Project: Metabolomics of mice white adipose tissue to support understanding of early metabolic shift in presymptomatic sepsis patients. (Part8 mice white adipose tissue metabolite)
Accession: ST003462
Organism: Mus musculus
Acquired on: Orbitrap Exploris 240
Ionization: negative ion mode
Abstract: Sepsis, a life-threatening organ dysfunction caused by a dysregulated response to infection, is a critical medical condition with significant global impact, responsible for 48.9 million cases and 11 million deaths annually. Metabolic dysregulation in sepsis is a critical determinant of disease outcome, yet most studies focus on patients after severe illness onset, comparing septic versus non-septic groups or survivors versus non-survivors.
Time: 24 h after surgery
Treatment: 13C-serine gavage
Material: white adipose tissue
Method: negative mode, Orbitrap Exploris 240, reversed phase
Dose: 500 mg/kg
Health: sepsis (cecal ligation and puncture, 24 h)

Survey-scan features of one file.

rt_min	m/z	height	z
4.02	424.235	7.7e4	-
4.02	416.201	6.4e4	-
4.02	302.989	5.9e4	-
4.02	397.214	5.8e4	-
4.02	589.369	5.7e4	1
4.02	326.206	5.5e4	-
4.02	397.277	5.2e4	-
4.02	268.020	4.9e4	-
4.02	189.040	4.9e4	-
4.02	87.925	4.8e4	-
4.02	233.051	4.7e4	-
4.02	484.189	4.5e4	-
4.02	383.233	3.9e4	-
4.02	398.005	3.9e4	-
4.02	157.931	3.7e4	-
4.02	543.157	3.7e4	-
4.02	638.310	3.6e4	-
4.02	143.952	3.3e4	-
4.02	548.939	3.3e4	-
4.02	730.091	3.2e4	-
4.02	539.163	3.2e4	-
4.02	443.220	3.2e4	-
4.02	393.202	3.2e4	-
4.02	320.864	3.0e4	-
4.03	606.945	1.4e5	1
4.03	283.077	1.3e5	-
4.03	520.376	1.3e5	-
4.03	378.229	1.2e5	1
4.03	493.211	1.1e5	-
4.03	378.212	1.0e5	-
4.03	335.228	9.1e4	-
4.03	266.023	8.3e4	-
4.03	432.011	7.9e4	-
4.03	298.050	7.8e4	-
4.03	188.941	7.6e4	1
4.03	403.008	7.5e4	-
4.03	702.096	6.9e4	1
4.03	369.189	6.2e4	-
4.03	302.063	5.8e4	-
4.03	344.039	5.6e4	-
4.03	354.068	5.5e4	-
4.03	424.217	5.1e4	-
4.03	230.047	4.7e4	-
4.03	447.206	4.7e4	-
4.03	474.370	4.5e4	-
4.03	299.058	4.5e4	-
4.03	284.086	4.2e4	-
4.03	303.071	3.9e4	-
4.03	527.163	3.9e4	-
4.03	377.223	3.8e4	-
4.03	89.941	3.8e4	-
4.03	242.091	3.6e4	-
4.03	258.085	3.5e4	-
4.03	335.055	3.1e4	-
4.03	329.083	3.1e4	-
4.03	334.221	3.1e4	-
4.05	126.881	1.9e5	-
4.05	128.878	1.2e5	-
4.05	349.868	1.0e5	1
4.05	187.861	7.6e4	-
4.05	274.038	7.2e4	-
4.05	240.076	6.0e4	-
4.05	189.858	4.9e4	-
4.05	98.907	4.7e4	-
4.05	92.920	4.1e4	-
4.05	330.072	4.1e4	-
4.05	434.011	3.9e4	-
4.05	193.877	3.7e4	-
4.05	140.150	3.7e4	-
4.05	443.005	3.6e4	-
4.05	287.076	3.3e4	-
4.05	309.070	3.0e4	-
4.06	153.900	5.8e4	-
4.06	183.848	5.3e4	-
4.06	213.918	4.7e4	-
4.06	210.884	4.0e4	-
4.06	283.060	3.9e4	-
4.06	175.942	3.5e4	-
4.06	352.054	3.4e4	-
4.07	274.859	8.1e4	-
4.07	103.920	6.1e4	-
4.07	305.870	3.1e4	-
4.08	238.858	3.4e4	-
4.11	153.913	1.7e5	-
4.11	187.874	1.6e5	-
4.11	144.923	1.5e5	-
4.11	173.926	1.5e5	-
4.11	119.908	1.1e5	-
4.11	85.947	9.7e4	-
4.11	242.888	9.4e4	-
4.11	143.884	8.9e4	-
4.11	101.934	5.6e4	-
4.11	163.897	4.9e4	-
4.11	134.895	4.4e4	-
4.11	99.926	4.2e4	-
4.11	216.871	3.9e4	-
4.11	130.936	3.7e4	-
4.11	115.921	3.6e4	-
4.12	189.871	1.2e5	-
4.12	213.873	1.1e5	-
4.12	165.844	7.0e4	-
4.12	145.881	4.8e4	-
4.12	171.879	4.5e4	-
4.13	151.897	3.2e4	-
4.16	511.793	1.5e5	1
4.16	343.995	9.0e4	1
4.16	498.785	6.4e4	-
4.17	465.787	1.3e5	-
4.17	656.715	1.2e5	-
4.18	223.902	1.7e5	-
4.18	179.936	1.5e5	-
4.18	133.907	1.5e5	-
4.18	148.879	1.1e5	-
4.18	252.916	9.9e4	-
4.18	275.919	9.8e4	-
4.18	91.912	8.8e4	-
4.18	102.934	7.7e4	-
4.18	220.909	7.5e4	-
4.18	141.912	7.2e4	-
4.18	169.907	6.9e4	-
4.18	155.910	6.1e4	-
4.18	210.879	5.5e4	-
4.18	240.872	5.5e4	-
4.18	455.758	4.0e4	-
4.18	203.889	3.7e4	-
4.18	164.895	3.6e4	-
4.18	346.865	3.2e4	-
4.19	101.941	2.0e5	-
4.19	233.931	2.0e5	-
4.19	275.010	2.0e5	-
4.19	143.935	1.6e5	-
4.19	129.867	1.5e5	-
4.19	303.913	1.4e5	-
4.19	238.875	1.4e5	-
4.19	293.885	1.4e5	-
4.19	248.904	1.3e5	-
4.19	123.878	1.0e5	-
4.19	265.890	9.1e4	-
4.19	162.893	8.9e4	-
4.19	158.908	7.2e4	-
4.19	122.894	6.4e4	-
4.19	159.894	5.6e4	-
4.19	156.895	5.4e4	-
4.19	342.997	5.2e4	-
4.19	157.863	5.0e4	-
4.19	309.856	4.9e4	-
4.19	264.981	4.6e4	-
4.19	101.934	4.3e4	-
4.19	433.948	3.6e4	-
4.19	389.003	3.5e4	-
4.19	106.944	3.3e4	-
4.19	93.909	3.1e4	-
4.20	160.893	7.5e4	-
4.20	276.018	7.4e4	-
4.20	596.882	5.0e4	-
4.20	463.793	4.4e4	-
4.20	161.894	4.0e4	-
4.20	295.882	3.7e4	-
4.20	158.893	3.4e4	-
4.20	392.945	3.1e4	-
4.22	500.785	5.1e4	-
4.22	455.787	3.4e4	-
4.22	334.838	3.4e4	-
4.22	461.795	3.3e4	-
4.22	191.936	3.2e4	-
4.22	657.716	3.1e4	1
4.23	136.863	1.3e5	-
4.23	159.869	4.5e4	-
4.23	466.792	4.3e4	-
4.23	190.888	4.0e4	-
4.23	212.882	3.0e4	-
4.24	352.854	8.2e4	-
4.25	133.907	1.0e5	-
4.25	218.868	3.2e4	-
4.28	274.973	6.7e4	-
4.28	264.945	6.4e4	-
4.28	279.954	4.4e4	-
4.28	234.956	4.3e4	-
4.28	300.921	3.3e4	-
4.29	380.886	6.0e4	-
4.29	130.051	5.5e4	-
4.29	255.936	3.6e4	-
4.30	232.930	1.3e5	-
4.30	257.914	8.9e4	-
4.30	234.928	8.2e4	-
4.31	241.884	8.4e4	-
4.31	261.942	8.1e4	-
4.31	251.913	6.4e4	-
4.31	243.881	6.0e4	-
4.31	73.029	3.9e4	-
4.37	283.856	9.1e4	-
4.37	85.947	7.4e4	-
4.37	119.908	6.4e4	-
4.37	285.853	5.5e4	-
4.37	253.965	5.0e4	-
4.37	115.921	3.5e4	-
4.37	130.936	3.2e4	-
4.38	137.036	1.6e5	-
4.41	324.989	1.0e5	-
4.41	180.067	9.6e4	-
